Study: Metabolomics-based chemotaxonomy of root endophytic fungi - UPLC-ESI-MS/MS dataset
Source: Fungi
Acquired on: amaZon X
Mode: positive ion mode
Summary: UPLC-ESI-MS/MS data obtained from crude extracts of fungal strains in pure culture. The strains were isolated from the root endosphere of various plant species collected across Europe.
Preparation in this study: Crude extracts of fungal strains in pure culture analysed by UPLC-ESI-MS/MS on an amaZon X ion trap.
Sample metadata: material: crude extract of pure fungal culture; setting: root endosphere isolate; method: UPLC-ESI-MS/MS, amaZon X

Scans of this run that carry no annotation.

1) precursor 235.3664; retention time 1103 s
131.118	21
147.098	24
157.104	58
159.142	100
175.052	55
176.137	33
185.096	33
189.135	63
191.126	78
203.098	49

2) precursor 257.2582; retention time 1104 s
213.007	44
217.000	37
232.813	27
233.795	100
236.004	77
237.166	49
239.934	58
241.872	57
245.025	34
252.924	37

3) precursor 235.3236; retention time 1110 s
147.077	38
157.092	56
159.110	100
175.101	58
176.129	37
185.110	51
189.110	79
191.104	89
203.049	39
217.023	34

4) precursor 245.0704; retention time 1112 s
135.057	6
170.941	8
172.989	100
184.079	12
201.959	15
203.044	7
219.787	6
220.044	6
221.829	11
229.002	6

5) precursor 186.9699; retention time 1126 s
112.973	19
114.992	54
135.922	27
140.990	56
142.962	33
143.939	51
155.012	34
161.911	54
163.944	100
170.069	23

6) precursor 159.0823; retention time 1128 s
107.104	12
113.005	27
114.999	39
128.939	24
139.984	9
141.951	54
148.022	10
149.959	100

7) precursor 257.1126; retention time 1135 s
210.986	24
213.126	100
219.241	27
226.951	32
233.795	35
236.899	40
237.108	48
239.924	30
241.919	28
251.190	34

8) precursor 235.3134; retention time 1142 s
131.164	30
157.108	43
159.114	100
175.121	97
176.120	36
185.026	43
189.070	97
191.132	82
203.085	69
207.096	35

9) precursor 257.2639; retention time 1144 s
105.096	36
123.147	40
135.170	30
187.116	32
213.049	91
219.229	55
236.884	43
237.099	100
238.068	42
238.798	56

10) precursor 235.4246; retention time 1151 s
147.088	33
157.140	42
159.120	88
175.084	69
176.098	36
185.098	34
189.103	100
191.122	88
203.086	49
207.116	46

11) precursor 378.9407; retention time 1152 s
145.096	39
157.148	62
159.137	39
171.090	50
185.128	33
199.078	34
251.178	30
253.191	100
295.239	72
309.205	92

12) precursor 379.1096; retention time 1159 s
147.122	27
157.135	52
159.158	74
171.085	67
185.121	59
197.032	28
199.188	30
253.163	100
295.212	96
309.257	58

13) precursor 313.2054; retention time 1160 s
109.113	76
137.119	100
151.115	53
219.114	65
229.022	56
241.178	43
251.123	70
279.014	75
289.754	57
293.158	70
